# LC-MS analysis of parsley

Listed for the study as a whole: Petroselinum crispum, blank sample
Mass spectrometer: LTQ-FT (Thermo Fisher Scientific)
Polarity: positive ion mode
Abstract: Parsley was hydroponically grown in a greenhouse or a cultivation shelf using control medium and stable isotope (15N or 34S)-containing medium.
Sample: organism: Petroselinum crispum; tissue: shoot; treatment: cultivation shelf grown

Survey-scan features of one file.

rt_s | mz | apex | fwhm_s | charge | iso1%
3363 | 490.1710 | 6.6e4 | 13 | - | -
3363 | 394.9288 | 5.6e4 | 14 | - | -
3363 | 1231.8077 | 4.0e4 | 13 | 2 | 89
3365 | 1011.2258 | 9.7e4 | 13 | 1 | 53
3365 | 847.1936 | 6.0e4 | 15 | 1 | 39
3365 | 1299.3629 | 4.4e4 | 11 | - | -
3367 | 649.2135 | 1.0e5 | 13 | - | -
3367 | 1241.3230 | 8.8e4 | 11 | 1 | 75
3367 | 1048.3109 | 8.3e4 | 22 | - | -
3367 | 1405.3690 | 7.2e4 | 15 | 1 | 80
3367 | 377.0865 | 5.6e4 | 8 | - | -
3367 | 894.1943 | 5.6e4 | 13 | 2 | 85
3367 | 1173.2644 | 4.7e4 | 9 | 2 | 115
3367 | 1463.4134 | 4.5e4 | 8 | 1 | 74
3369 | 654.0907 | 7.7e4 | 13 | - | -
3369 | 559.4499 | 6.4e4 | 45 | - | -
3369 | 437.1265 | 5.8e4 | 13 | - | -
3369 | 519.9629 | 5.2e4 | 47 | - | -
3369 | 957.1234 | 4.5e4 | 47 | - | -
3369 | 683.1816 | 3.9e4 | 18 | - | -
3371 | 1120.6108 | 1.3e5 | 38 | - | -
3371 | 502.6257 | 1.3e5 | 13 | - | -
3371 | 612.6466 | 1.1e5 | 51 | - | -
3371 | 847.0688 | 8.8e4 | 51 | - | -
3371 | 394.9218 | 8.2e4 | 36 | - | -
3371 | 481.7788 | 6.8e4 | 49 | - | -
3371 | 561.6341 | 5.1e4 | 47 | - | -
3371 | 830.2147 | 4.9e4 | 34 | - | -
3371 | 1118.8669 | 4.5e4 | 38 | - | -
3371 | 359.0758 | 4.4e4 | 9 | - | -
3371 | 611.6044 | 4.0e4 | 47 | - | -
3373 | 614.7411 | 1.4e5 | 51 | - | -
3373 | 1124.1139 | 1.3e5 | 40 | - | -
3373 | 552.8677 | 1.2e5 | 13 | - | -
3373 | 614.2939 | 1.2e5 | 13 | - | -
3373 | 1127.6390 | 1.1e5 | 38 | - | -
3373 | 1122.3593 | 1.1e5 | 36 | - | -
3373 | 563.8354 | 9.1e4 | 51 | - | -
3373 | 1125.8732 | 8.7e4 | 36 | - | -
3373 | 518.0903 | 7.9e4 | 51 | - | -
3373 | 519.5873 | 7.2e4 | 52 | 2 | 57
3373 | 395.0835 | 6.2e4 | 32 | - | -
3373 | 678.3059 | 6.1e4 | 13 | - | -
3373 | 394.9111 | 5.6e4 | 16 | - | -
3373 | 520.3392 | 5.4e4 | 45 | - | -
3373 | 789.7963 | 5.3e4 | 11 | - | -
3373 | 703.1876 | 4.8e4 | 24 | - | -
3375 | 675.7510 | 1.2e5 | 51 | - | -
3375 | 560.1339 | 1.1e5 | 34 | - | -
3375 | 481.1343 | 1.0e5 | 47 | - | -
3375 | 971.2470 | 9.7e4 | 33 | - | -
3375 | 542.1379 | 6.3e4 | 25 | - | -
3375 | 368.5936 | 5.9e4 | 13 | - | -
3375 | 560.7584 | 5.3e4 | 49 | - | -
3375 | 1201.2903 | 5.1e4 | 25 | - | -
3375 | 963.5342 | 4.7e4 | 49 | - | -
3375 | 1122.5650 | 4.1e4 | 23 | - | -
3376 | 747.0883 | 1.3e5 | 51 | - | -
3376 | 518.4637 | 1.2e5 | 51 | - | -
3376 | 677.0230 | 1.1e5 | 52 | - | -
3376 | 576.1555 | 1.0e5 | 38 | 1 | 28
3376 | 966.1223 | 7.3e4 | 49 | - | -
3376 | 502.6437 | 7.1e4 | 27 | - | -
3376 | 751.7732 | 7.0e4 | 49 | - | -
3376 | 483.0731 | 6.6e4 | 49 | - | -
3376 | 1129.4095 | 6.2e4 | 36 | - | -
3376 | 1049.3142 | 5.1e4 | 12 | - | -
3376 | 1117.3464 | 4.7e4 | 31 | - | -
3376 | 516.7256 | 3.9e4 | 45 | - | -
3378 | 1353.9990 | 7.1e4 | 18 | - | -
3378 | 954.1933 | 6.6e4 | 29 | - | -
3378 | 845.0784 | 6.5e4 | 49 | - | -
3378 | 1348.9167 | 6.0e4 | 27 | - | -
3378 | 147.0440 | 4.9e4 | 25 | - | -
3378 | 450.7883 | 4.4e4 | 36 | - | -
3378 | 578.1173 | 4.2e4 | 24 | - | -
3380 | 581.1270 | 1.1e5 | 16 | 1 | 43
3380 | 613.6920 | 8.9e4 | 49 | - | -
3380 | 1343.8796 | 7.5e4 | 12 | - | -
3380 | 425.3054 | 7.2e4 | 14 | - | -
3380 | 368.6001 | 6.4e4 | 34 | - | -
3380 | 396.0942 | 5.5e4 | 34 | - | -
3382 | 516.9732 | 1.5e5 | 51 | - | -
3382 | 562.0730 | 1.4e5 | 51 | - | -
3382 | 560.3216 | 1.3e5 | 49 | - | -
3382 | 959.6771 | 1.2e5 | 51 | - | -
3382 | 1119.2244 | 1.1e5 | 33 | 1 | 34
3382 | 377.0869 | 1.1e5 | 23 | 1 | 22
3382 | 1382.1392 | 9.8e4 | 21 | - | -
3382 | 771.1778 | 9.1e4 | 38 | - | -
3382 | 935.2259 | 7.4e4 | 27 | - | -
3382 | 1117.1719 | 7.4e4 | 33 | 1 | 84
3382 | 1396.3524 | 7.0e4 | 23 | 2 | 149
3382 | 520.7156 | 6.8e4 | 33 | - | -
3382 | 607.1300 | 6.7e4 | 31 | - | -
3382 | 479.8503 | 5.7e4 | 47 | - | -
3382 | 1136.7606 | 4.8e4 | 7 | - | -
3382 | 415.1153 | 4.2e4 | 23 | - | -
3382 | 559.8853 | 3.9e4 | 45 | - | -
3382 | 517.3451 | 3.9e4 | 49 | - | -
